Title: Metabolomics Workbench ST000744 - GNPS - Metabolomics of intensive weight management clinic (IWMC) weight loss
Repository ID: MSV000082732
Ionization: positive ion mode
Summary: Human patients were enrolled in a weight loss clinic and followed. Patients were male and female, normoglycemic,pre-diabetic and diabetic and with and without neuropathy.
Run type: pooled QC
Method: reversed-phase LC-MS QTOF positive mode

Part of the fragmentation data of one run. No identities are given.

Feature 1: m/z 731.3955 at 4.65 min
- over 33%: 111.092, 731.393
- 8 to 33%: 184.073
- up to 8%: 111.054, 414.300, 463.329, 590.425, 621.309, 643.292, 696.558, 713.473, 714.569

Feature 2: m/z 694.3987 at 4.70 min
- over 33%: 694.399
- 8 to 33%: 74.098, 579.529
- up to 8%: 184.073, 565.262, 621.302, 622.316

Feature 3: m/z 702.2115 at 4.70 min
- over 33%: 341.018, 355.070, 371.102, 429.089, 445.121, 702.215
- 8 to 33%: 223.063, 267.000, 281.051, 297.083, 667.178
- up to 8%: 207.032, 315.096, 503.111, 519.138, 644.294, 651.145, 685.186

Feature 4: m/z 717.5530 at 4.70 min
- over 33%: 717.557
- 8 to 33%: 97.077, 184.073
- up to 8%: 529.322, 621.297, 643.304, 644.289

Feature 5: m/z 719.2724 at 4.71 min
- over 33%: 719.277
- 8 to 33%: 184.072
- up to 8%: 99.092, 325.083, 367.098, 465.347, 659.263, 701.561

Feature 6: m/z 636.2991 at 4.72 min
- over 33%: 509.178, 619.303, 621.306
- 8 to 33%: 337.150, 565.251, 619.275
- up to 8%: 365.035, 453.118, 601.529

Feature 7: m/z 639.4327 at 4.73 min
- over 33%: 566.252, 622.314
- 8 to 33%: 336.183, 454.128, 509.187, 510.190
- up to 8%: 223.053, 224.056, 271.207, 272.210, 279.116, 280.119, 335.179, 453.124, 565.251, 621.312

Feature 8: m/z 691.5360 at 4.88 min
- over 33%: 413.266, 691.538
- 8 to 33%: 184.073, 301.141

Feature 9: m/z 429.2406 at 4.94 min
- over 33%: 165.090, 429.241
- up to 8%: 137.093, 205.123

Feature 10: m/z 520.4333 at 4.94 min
- over 33%: 88.112, 520.440
- 8 to 33%: 102.127, 102.135, 443.281, 503.298
- up to 8%: 59.057, 129.101, 184.074, 309.282, 485.386

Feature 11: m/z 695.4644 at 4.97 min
- over 33%: 580.540, 695.463
- up to 8%: 71.062

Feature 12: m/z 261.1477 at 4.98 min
- over 33%: 98.977, 99.981, 159.026, 201.066
- 8 to 33%: 140.001, 158.996, 160.039, 219.864
- up to 8%: 91.055

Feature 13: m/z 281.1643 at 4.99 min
- over 33%: 149.023, 150.027, 151.028
- 8 to 33%: 206.090, 207.089, 281.165
- up to 8%: 121.028, 122.033, 205.088

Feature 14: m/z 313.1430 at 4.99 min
- over 33%: 91.054, 149.023
- 8 to 33%: 205.086, 239.068
- up to 8%: 105.027, 121.029, 271.928

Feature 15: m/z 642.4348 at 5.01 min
- over 33%: 625.400, 642.440
- 8 to 33%: 601.455, 625.313, 625.425, 625.450
- up to 8%: 119.087, 385.274, 505.363, 589.495, 607.404

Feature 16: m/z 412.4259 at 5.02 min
- over 33%: 59.062, 395.388
- 8 to 33%: 125.099, 245.232, 363.321, 395.342
- up to 8%: 109.097, 297.272, 395.363, 395.411

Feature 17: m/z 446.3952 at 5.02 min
- over 33%: 165.092, 428.389, 429.373
- up to 8%: 139.075, 290.292, 307.305, 308.309, 418.373

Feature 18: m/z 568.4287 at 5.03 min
- over 33%: 568.432
- 8 to 33%: 401.294, 476.357, 550.460, 551.460
- up to 8%: 131.091, 133.067, 175.150, 312.238, 400.293, 401.316, 495.262

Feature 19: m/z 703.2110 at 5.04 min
- over 33%: 184.073, 355.068, 356.073, 372.104, 429.093, 430.085, 446.119, 643.296
- 8 to 33%: 315.091, 341.009, 342.020, 371.100, 464.137, 493.478, 644.443, 668.152, 668.176, 697.523

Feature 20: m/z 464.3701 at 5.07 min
- over 33%: 74.099
- 8 to 33%: 147.062, 149.028, 167.068, 343.003, 413.715, 413.737, 429.080, 429.363, 431.087, 446.372, 447.325, 447.354, 447.390
- up to 8%: 73.048, 429.102

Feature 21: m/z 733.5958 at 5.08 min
- over 33%: 675.542
- 8 to 33%: 184.072, 733.597

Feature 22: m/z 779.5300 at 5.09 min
- over 33%: 697.521, 779.528
- 8 to 33%: 638.452
- up to 8%: 184.071, 514.461

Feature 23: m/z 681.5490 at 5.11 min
- over 33%: 681.551
- 8 to 33%: 498.483, 622.476
- up to 8%: 59.063, 468.477, 492.471, 509.179, 565.246, 621.308, 621.335, 664.437

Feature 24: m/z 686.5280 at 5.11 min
- over 33%: 391.282, 638.453, 675.543, 686.520
- 8 to 33%: 149.022, 184.073, 279.158, 514.459, 676.549
- up to 8%: 167.031, 205.087, 296.183, 408.310, 492.476, 656.996

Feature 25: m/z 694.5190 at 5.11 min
- over 33%: 694.514
- 8 to 33%: 579.532
- up to 8%: 280.258, 474.464, 492.477, 635.454, 654.391, 654.419, 664.977

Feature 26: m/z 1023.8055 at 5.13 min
- over 33%: 675.537, 697.527
- 8 to 33%: 184.075, 262.246, 519.486, 519.509, 537.502, 638.442, 638.475, 698.516, 698.543, 1005.643, 1005.689, 1023.793, 1023.820
- up to 8%: 518.484, 861.620, 1006.659

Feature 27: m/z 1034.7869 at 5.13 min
- over 33%: 697.528, 1034.790
- 8 to 33%: 638.453, 643.295, 698.526
- up to 8%: 413.277, 414.276, 514.469, 639.451, 644.298, 698.499

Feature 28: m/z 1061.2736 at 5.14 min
- over 33%: 697.523, 698.505, 1061.289
- 8 to 33%: 638.460, 699.523, 749.457
- up to 8%: 184.077, 514.462, 638.441, 697.490

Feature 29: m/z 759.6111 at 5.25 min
- over 33%: 701.559
- 8 to 33%: 184.073, 759.609

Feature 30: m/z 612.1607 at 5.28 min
- over 33%: 281.051, 297.083, 355.069, 612.163
- 8 to 33%: 207.032, 223.065, 299.064, 373.079, 595.141
- up to 8%: 266.999, 371.117
